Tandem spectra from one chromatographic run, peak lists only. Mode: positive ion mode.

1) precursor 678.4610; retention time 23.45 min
ions <- data.frame(mz = c(226.9527, 678.4601),
  intensity = c(13, 1000))

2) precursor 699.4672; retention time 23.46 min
ions <- data.frame(mz = c(90.9768, 158.9638, 226.9517, 294.9389, 309.2795, 362.9272, 430.9133, 699.4660),
  intensity = c(441, 140, 634, 117, 58, 391, 159, 1000))

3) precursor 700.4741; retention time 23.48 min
ions <- data.frame(mz = c(90.9768, 158.9648, 226.9518, 294.9390, 309.2781, 362.9264, 430.9139, 700.4728),
  intensity = c(187, 45, 298, 49, 15, 141, 74, 1000))

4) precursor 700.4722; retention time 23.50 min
ions <- data.frame(mz = c(90.9768, 158.9643, 226.9516, 294.9392, 309.2800, 362.9270, 430.9146, 700.4728),
  intensity = c(124, 50, 246, 42, 13, 126, 55, 1000))

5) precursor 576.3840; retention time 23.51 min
ions <- data.frame(mz = c(85.9976, 129.9878, 226.9527, 265.9628, 304.9739, 576.3848),
  intensity = c(51, 97, 45, 176, 112, 1000))

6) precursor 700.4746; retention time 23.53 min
ions <- data.frame(mz = c(90.9769, 158.9639, 226.9518, 294.9389, 362.9261, 430.9145, 700.4726),
  intensity = c(173, 63, 267, 35, 168, 66, 1000))

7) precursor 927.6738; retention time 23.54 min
ions <- data.frame(mz = c(90.9767, 129.9884, 158.9647, 226.9516, 265.9637, 927.6740),
  intensity = c(93, 48, 50, 129, 62, 1000))

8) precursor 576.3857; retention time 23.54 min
ions <- data.frame(mz = c(85.9976, 129.9880, 226.9502, 265.9630, 304.9729, 576.3841),
  intensity = c(31, 67, 40, 125, 100, 1000))

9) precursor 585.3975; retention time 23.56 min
ions <- data.frame(mz = c(90.9760, 226.9522, 265.9621, 585.3967),
  intensity = c(49, 109, 39, 1000))

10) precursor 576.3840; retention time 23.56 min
ions <- data.frame(mz = c(85.9975, 90.9769, 129.9878, 226.9514, 265.9628, 304.9733, 576.3843),
  intensity = c(28, 27, 72, 24, 108, 58, 1000))

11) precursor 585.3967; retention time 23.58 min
ions <- data.frame(mz = c(90.9766, 158.9637, 226.9522, 265.9623, 585.3967),
  intensity = c(46, 21, 63, 34, 1000))

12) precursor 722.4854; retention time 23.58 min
ions <- data.frame(mz = c(90.9768, 129.9871, 158.9639, 226.9517, 265.9633, 362.9256, 722.4852),
  intensity = c(36, 18, 27, 68, 23, 24, 1000))

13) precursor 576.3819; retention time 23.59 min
ions <- data.frame(mz = c(85.9972, 129.9875, 226.9507, 265.9631, 304.9727, 576.3839),
  intensity = c(37, 77, 24, 123, 58, 1000))

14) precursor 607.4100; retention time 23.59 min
ions <- data.frame(mz = c(85.9974, 90.9768, 129.9876, 158.9642, 226.9512, 265.9626, 266.9650, 576.3841, 576.8868, 607.4105),
  intensity = c(75, 152, 168, 44, 271, 477, 39, 111, 52, 1000))

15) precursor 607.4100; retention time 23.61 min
ions <- data.frame(mz = c(85.9979, 90.9764, 129.9876, 226.9520, 265.9627, 266.9657, 576.3846, 576.8831, 605.4249, 607.4101),
  intensity = c(40, 104, 81, 207, 379, 20, 69, 29, 22, 1000))

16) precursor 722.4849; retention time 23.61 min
ions <- data.frame(mz = c(90.9770, 129.9875, 158.9637, 226.9514, 362.9264, 722.4856),
  intensity = c(27, 17, 20, 39, 15, 1000))

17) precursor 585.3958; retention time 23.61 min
ions <- data.frame(mz = c(90.9763, 129.9874, 226.9517, 242.9253, 265.9638, 585.3971),
  intensity = c(62, 44, 97, 41, 45, 1000))

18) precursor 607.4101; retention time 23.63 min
ions <- data.frame(mz = c(85.9978, 90.9764, 129.9874, 158.9640, 226.9518, 265.9626, 401.9390, 576.3853, 576.8892, 607.4102),
  intensity = c(22, 76, 68, 28, 135, 281, 29, 51, 20, 1000))

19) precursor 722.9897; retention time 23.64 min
ions <- data.frame(mz = c(90.9765, 226.9512, 265.9633, 721.4799, 722.9890),
  intensity = c(59, 88, 32, 270, 1000))

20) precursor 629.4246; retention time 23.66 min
ions <- data.frame(mz = c(629.4244),
  intensity = c(1000))

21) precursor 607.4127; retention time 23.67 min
ions <- data.frame(mz = c(85.9978, 90.9767, 129.9877, 158.9643, 226.9518, 265.9630, 401.9383, 576.3851, 576.8834, 607.4105),
  intensity = c(56, 123, 106, 37, 238, 454, 48, 61, 28, 1000))

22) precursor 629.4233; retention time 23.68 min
ions <- data.frame(mz = c(226.9519, 227.2015, 629.4238),
  intensity = c(14, 20, 1000))

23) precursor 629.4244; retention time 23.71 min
ions <- data.frame(mz = c(629.4235),
  intensity = c(1000))

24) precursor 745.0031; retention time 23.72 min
ions <- data.frame(mz = c(90.9769, 129.9874, 226.9516, 265.9627, 743.4915, 745.0012),
  intensity = c(59, 41, 55, 72, 259, 1000))

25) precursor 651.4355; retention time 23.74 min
ions <- data.frame(mz = c(90.9768, 226.9523, 242.9266, 651.4379),
  intensity = c(29, 60, 27, 1000))

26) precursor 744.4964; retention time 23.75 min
ions <- data.frame(mz = c(90.9764, 129.9875, 226.9514, 265.9621, 362.9281, 401.9371, 744.4993),
  intensity = c(106, 111, 175, 196, 45, 101, 1000))

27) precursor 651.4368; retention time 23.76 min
ions <- data.frame(mz = c(90.9769, 226.9522, 242.9248, 265.9627, 649.4495, 651.4366),
  intensity = c(22, 45, 26, 24, 17, 1000))

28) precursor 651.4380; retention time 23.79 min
ions <- data.frame(mz = c(90.9771, 226.9523, 242.9255, 265.9621, 362.9262, 651.4370),
  intensity = c(32, 62, 31, 28, 23, 1000))

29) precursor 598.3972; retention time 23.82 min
ions <- data.frame(mz = c(90.9773, 158.9634, 226.9516, 598.3969),
  intensity = c(73, 51, 127, 1000))

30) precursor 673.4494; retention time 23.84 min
ions <- data.frame(mz = c(85.9975, 90.9769, 129.9874, 158.9638, 226.9521, 265.9626, 266.9667, 401.9363, 469.9228, 673.4503),
  intensity = c(37, 109, 132, 43, 241, 480, 38, 84, 43, 1000))

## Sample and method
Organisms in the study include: Alphaproteobacteria, Gammaproteobacteria, Epsilonproteobacteria, Rubrobacteridae
Acquired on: maXis
Extract: acetone extract of biomass
Material: bacterial cells
Method: C18 reversed phase, positive ESI, maXis QToF
Dataset: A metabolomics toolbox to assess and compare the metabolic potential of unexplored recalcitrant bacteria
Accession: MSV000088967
